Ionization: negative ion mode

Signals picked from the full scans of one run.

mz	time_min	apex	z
899.669	17.75	8.0e1	-
1103.839	17.75	7.7e1	1
1147.882	17.76	2.6e2	-
888.679	17.76	1.7e2	-
1000.809	17.76	1.4e2	1
805.625	17.76	1.0e2	1
1089.823	17.76	9.1e1	-
655.511	17.76	7.9e1	1
1091.849	17.77	4.3e2	1
613.431	17.77	2.7e2	1
1106.869	17.77	1.9e3	-
1108.878	17.77	2.7e2	-
1063.792	17.77	2.0e2	1
966.811	17.77	1.2e2	-
1050.799	17.78	1.3e2	1
979.786	17.78	1.2e2	-
466.344	17.78	1.0e2	-
1077.808	17.78	1.0e2	-
573.441	17.78	9.9e1	1
871.669	17.79	2.0e2	-
198.927	17.82	7.3e2	-
837.522	17.82	2.3e2	-
775.596	17.82	1.9e2	-
461.791	17.82	1.8e2	-
697.642	17.82	1.7e2	-
777.594	17.82	1.6e2	-
804.575	17.82	1.6e2	-
1032.447	17.82	1.3e2	-
375.802	17.82	1.2e2	-
782.595	17.82	1.1e2	-
583.716	17.82	1.1e2	-
417.805	17.82	1.0e2	-
842.544	17.82	9.9e1	-
564.709	17.82	9.3e1	-
746.592	17.82	7.4e1	-
190.931	17.83	7.7e2	-
728.627	17.83	1.7e2	-
421.801	17.83	1.7e2	-
387.799	17.83	1.7e2	-
533.721	17.83	1.5e2	-
759.585	17.83	1.1e2	1
422.792	17.83	1.1e2	-
718.618	17.83	1.0e2	-
534.723	17.83	1.0e2	-
611.709	17.83	3.1e2	-
180.903	17.83	2.0e2	-
537.720	17.83	1.5e2	-
800.570	17.83	1.4e2	-
504.730	17.83	1.3e2	-
607.695	17.83	1.3e2	-
391.797	17.83	1.1e2	-
347.802	17.83	1.1e2	-
162.937	17.83	7.6e1	-
102.950	17.84	3.7e2	-
146.941	17.84	3.7e2	-
262.863	17.84	3.3e2	-
263.869	17.84	2.2e2	-
420.792	17.84	2.1e2	-
218.873	17.84	1.7e2	-
217.866	17.84	1.6e2	-
521.727	17.84	1.1e2	-
424.786	17.84	1.1e2	-
307.858	17.85	2.1e2	-
570.715	17.85	1.9e2	-
173.875	17.85	1.6e2	-
174.881	17.85	1.1e2	-
755.581	17.85	9.3e1	-
136.913	17.86	9.3e1	-
560.690	17.86	7.9e1	-
162.840	17.88	6.0e2	-
126.885	17.88	1.4e2	-
127.876	17.89	1.4e2	-
178.839	17.89	1.1e2	-
128.883	17.89	7.8e1	-
141.872	17.90	1.4e2	-
143.870	17.90	9.7e1	-
122.898	17.90	8.4e1	-
297.832	17.93	7.7e1	-
654.645	17.94	8.1e1	-
453.786	17.94	1.1e2	-
102.951	17.95	2.3e2	-
570.715	17.95	1.5e2	-
420.795	17.95	8.0e1	-
262.863	17.96	1.5e2	-
716.643	17.96	9.0e1	-
334.798	17.96	8.3e1	-
525.714	17.96	7.5e1	-
307.858	17.97	1.7e2	-
615.714	17.97	9.1e1	-
263.871	17.98	1.8e2	1
173.874	17.98	1.4e2	-
541.716	17.99	1.0e2	-
146.941	17.99	1.9e2	-
217.865	17.99	1.3e2	-
336.859	17.99	9.8e1	-
190.931	18.01	2.4e2	-
307.861	18.02	1.9e2	-
364.802	18.04	7.3e1	-
671.643	18.05	7.6e1	-
